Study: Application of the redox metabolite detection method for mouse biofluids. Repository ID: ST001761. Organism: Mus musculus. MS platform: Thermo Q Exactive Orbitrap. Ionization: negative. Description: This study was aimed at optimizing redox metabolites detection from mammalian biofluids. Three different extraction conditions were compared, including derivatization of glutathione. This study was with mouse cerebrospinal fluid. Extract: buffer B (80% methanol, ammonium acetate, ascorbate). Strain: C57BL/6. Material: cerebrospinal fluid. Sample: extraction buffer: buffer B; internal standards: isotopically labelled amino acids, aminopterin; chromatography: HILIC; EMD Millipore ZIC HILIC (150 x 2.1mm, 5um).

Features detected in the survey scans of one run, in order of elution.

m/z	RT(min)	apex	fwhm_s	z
233.924	14.70	2.1e4	8	-
131.083	14.73	3.8e4	21	-
86.025	14.73	2.0e4	12	-
205.095	14.75	5.7e4	23	-
113.061	14.75	3.2e4	128	-
310.902	14.75	1.8e4	5	-
176.028	14.75	1.8e4	14	-
151.076	14.75	1.8e4	14	-
105.056	14.75	1.8e4	8	-
96.977	14.78	7.1e4	17	-
138.093	14.78	4.6e4	23	-
245.087	14.78	2.3e4	15	-
174.108	14.78	1.8e4	12	-
187.071	14.78	1.8e4	8	-
257.925	14.78	1.8e4	6	-
167.038	14.78	1.7e4	11	-
306.985	14.80	4.6e4	12	-
221.182	14.80	3.0e4	6	-
235.079	14.80	2.2e4	17	-
199.134	14.80	1.9e4	9	-
301.051	14.80	1.7e4	6	-
178.096	14.83	2.6e4	35	-
311.059	14.83	2.1e4	15	-
112.999	14.83	2.0e4	48	-
166.051	14.83	1.7e4	9	-
199.098	14.88	2.1e4	56	-
196.936	14.88	2.0e4	39	-
257.981	14.90	2.4e4	11	-
149.010	14.93	2.9e4	78	-
166.023	14.93	2.4e4	38	-
212.075	14.93	2.0e4	17	-
196.011	14.95	1.9e4	9	-
105.056	14.95	1.8e4	21	-
251.016	14.95	1.7e4	3	-
96.985	14.98	2.6e4	36	-
268.924	14.98	2.5e4	11	-
257.925	14.98	2.2e4	5	-
154.960	15.00	5.3e4	71	-
93.019	15.00	2.8e4	29	-
149.061	15.00	1.9e4	23	-
416.842	15.00	1.9e4	10	-
108.045	15.00	1.8e4	9	-
111.028	15.00	1.7e4	6	-
211.134	15.00	1.7e4	18	-
223.134	15.00	1.7e4	11	-
134.047	15.03	3.6e4	14	-
169.087	15.03	3.5e4	39	-
111.045	15.03	2.2e4	78	-
156.955	15.03	1.8e4	11	-
153.031	15.03	1.7e4	11	-
155.947	15.05	2.2e4	23	-
125.024	15.05	1.9e4	47	-
93.019	15.08	3.1e4	14	-
255.901	15.08	1.8e4	11	-
157.051	15.08	1.8e4	33	-
235.904	15.08	1.8e4	6	-
183.139	15.10	2.0e4	6	-
184.961	15.10	1.8e4	44	-
126.020	15.10	1.8e4	33	-
135.045	15.13	4.7e4	265	-
221.182	15.13	2.2e4	5	-
223.134	15.13	1.8e4	5	-
233.191	15.13	1.7e4	5	-
105.019	15.15	1.2e5	125	-
123.056	15.15	3.4e4	24	-
154.087	15.15	3.3e4	32	-
161.046	15.15	3.2e4	57	-
117.056	15.15	2.4e4	47	-
244.976	15.15	2.3e4	4	-
199.134	15.15	2.1e4	15	-
152.989	15.15	2.0e4	27	-
134.047	15.18	3.1e4	9	-
194.082	15.18	2.4e4	24	-
183.103	15.18	2.0e4	39	-
125.036	15.18	1.9e4	9	-
309.174	15.18	1.8e4	25	-
233.924	15.18	1.7e4	12	-
190.919	15.20	1.8e4	6	-
212.002	15.23	2.4e4	149	-
207.139	15.23	1.7e4	78	-
255.901	15.25	2.3e4	5	-
151.051	15.25	1.8e4	27	-
234.945	15.25	1.7e4	17	-
153.092	15.30	2.2e4	44	-
163.113	15.30	1.7e4	11	-
296.883	15.32	2.2e4	6	-
224.083	15.33	2.7e4	15	-
284.268	15.33	2.4e4	12	-
96.009	15.33	2.3e4	23	-
123.009	15.33	2.1e4	47	-
165.997	15.33	1.9e4	35	-
118.009	15.33	1.7e4	35	-
185.118	15.35	2.9e4	30	-
143.035	15.35	2.3e4	33	-
126.020	15.35	2.1e4	20	-
159.103	15.35	2.0e4	72	-
172.917	15.35	2.0e4	33	-
221.182	15.35	1.9e4	17	-
196.936	15.35	1.9e4	14	-
149.061	15.35	1.7e4	12	-
